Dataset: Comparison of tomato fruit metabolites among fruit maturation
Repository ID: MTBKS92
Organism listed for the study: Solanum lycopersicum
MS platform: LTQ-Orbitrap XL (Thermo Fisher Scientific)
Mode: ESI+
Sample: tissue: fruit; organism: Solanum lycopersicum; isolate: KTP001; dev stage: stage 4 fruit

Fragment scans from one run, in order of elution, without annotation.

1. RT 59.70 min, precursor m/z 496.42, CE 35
tall, > 25 %: m/z 283.05; 478.97

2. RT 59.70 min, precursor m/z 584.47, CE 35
short, ≤ 5 %: m/z 177.02
tall, > 25 %: m/z 371.11; 567.00

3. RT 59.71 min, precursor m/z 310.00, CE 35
short, ≤ 5 %: m/z 113.83; 201.91; 208.00; 209.01; 246.91; 274.07
medium, 5–25 %: m/z 203.82; 243.93; 292.06
tall, > 25 %: m/z 245.84; 267.83; 281.88; 309.92

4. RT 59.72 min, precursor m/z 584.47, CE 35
short, ≤ 5 %: m/z 177.04; 283.15; 566.51
tall, > 25 %: m/z 371.13; 567.18

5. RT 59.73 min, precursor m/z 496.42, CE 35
short, ≤ 5 %: m/z 176.90
tall, > 25 %: m/z 283.05; 479.02

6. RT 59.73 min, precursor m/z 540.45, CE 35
tall, > 25 %: m/z 327.07; 522.98

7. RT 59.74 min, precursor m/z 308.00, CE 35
short, ≤ 5 %: m/z 174.82; 207.98; 209.01; 280.94; 289.43; 290.15
medium, 5–25 %: m/z 201.94; 244.93
tall, > 25 %: m/z 243.93; 265.81; 279.86; 307.89

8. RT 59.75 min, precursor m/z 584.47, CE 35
short, ≤ 5 %: m/z 566.42
tall, > 25 %: m/z 371.08; 567.12

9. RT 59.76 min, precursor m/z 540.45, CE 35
medium, 5–25 %: m/z 522.51
tall, > 25 %: m/z 327.20; 523.15

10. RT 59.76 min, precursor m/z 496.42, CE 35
tall, > 25 %: m/z 283.06; 478.93

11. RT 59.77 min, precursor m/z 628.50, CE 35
short, ≤ 5 %: m/z 221.10; 309.05; 327.23; 371.21
medium, 5–25 %: m/z 611.00
tall, > 25 %: m/z 415.10

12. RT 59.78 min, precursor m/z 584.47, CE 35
short, ≤ 5 %: m/z 177.02; 566.53
tall, > 25 %: m/z 371.07; 567.16

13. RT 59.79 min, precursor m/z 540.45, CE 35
tall, > 25 %: m/z 327.14; 522.97

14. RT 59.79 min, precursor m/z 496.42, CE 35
medium, 5–25 %: m/z 478.43
tall, > 25 %: m/z 283.09; 479.07

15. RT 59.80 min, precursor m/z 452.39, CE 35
tall, > 25 %: m/z 239.00; 434.92

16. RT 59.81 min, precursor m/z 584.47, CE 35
tall, > 25 %: m/z 371.10; 567.04

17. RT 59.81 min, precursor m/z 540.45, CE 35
short, ≤ 5 %: m/z 491.14; 522.36
tall, > 25 %: m/z 327.09; 523.05

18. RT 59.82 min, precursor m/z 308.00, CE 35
short, ≤ 5 %: m/z 174.90; 209.03; 281.07
medium, 5–25 %: m/z 201.86; 207.95; 244.94; 289.99
tall, > 25 %: m/z 243.94; 265.79; 279.90; 307.92

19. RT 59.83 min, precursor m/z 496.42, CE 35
tall, > 25 %: m/z 283.05; 478.95

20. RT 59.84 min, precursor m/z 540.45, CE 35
tall, > 25 %: m/z 327.06; 522.97

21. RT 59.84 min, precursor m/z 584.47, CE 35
short, ≤ 5 %: m/z 177.07
tall, > 25 %: m/z 371.10; 567.01

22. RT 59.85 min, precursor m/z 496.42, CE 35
tall, > 25 %: m/z 283.02; 478.97

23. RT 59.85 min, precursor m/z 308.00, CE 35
short, ≤ 5 %: m/z 174.85; 208.05; 209.01; 266.92; 281.05
medium, 5–25 %: m/z 201.93; 245.01; 290.08
tall, > 25 %: m/z 243.91; 265.78; 279.92; 307.90

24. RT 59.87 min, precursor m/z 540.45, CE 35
tall, > 25 %: m/z 327.11; 523.04

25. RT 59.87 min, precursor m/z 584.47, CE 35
short, ≤ 5 %: m/z 177.08; 566.43
tall, > 25 %: m/z 371.11; 567.06

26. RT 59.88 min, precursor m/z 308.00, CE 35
short, ≤ 5 %: m/z 174.76; 207.90; 208.99; 289.48
medium, 5–25 %: m/z 201.86; 245.01; 290.13
tall, > 25 %: m/z 243.89; 265.85; 279.94; 307.91

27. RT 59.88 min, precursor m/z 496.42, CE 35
medium, 5–25 %: m/z 478.41
tall, > 25 %: m/z 283.06; 479.04

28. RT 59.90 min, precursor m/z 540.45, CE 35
short, ≤ 5 %: m/z 491.13; 509.60
medium, 5–25 %: m/z 522.39
tall, > 25 %: m/z 327.09; 523.05

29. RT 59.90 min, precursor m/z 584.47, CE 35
short, ≤ 5 %: m/z 176.97
tall, > 25 %: m/z 371.09; 567.03

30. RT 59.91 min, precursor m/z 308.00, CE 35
short, ≤ 5 %: m/z 174.97; 208.10; 208.97; 280.95
medium, 5–25 %: m/z 201.95; 245.01; 289.93
tall, > 25 %: m/z 243.90; 265.93; 279.87; 307.95
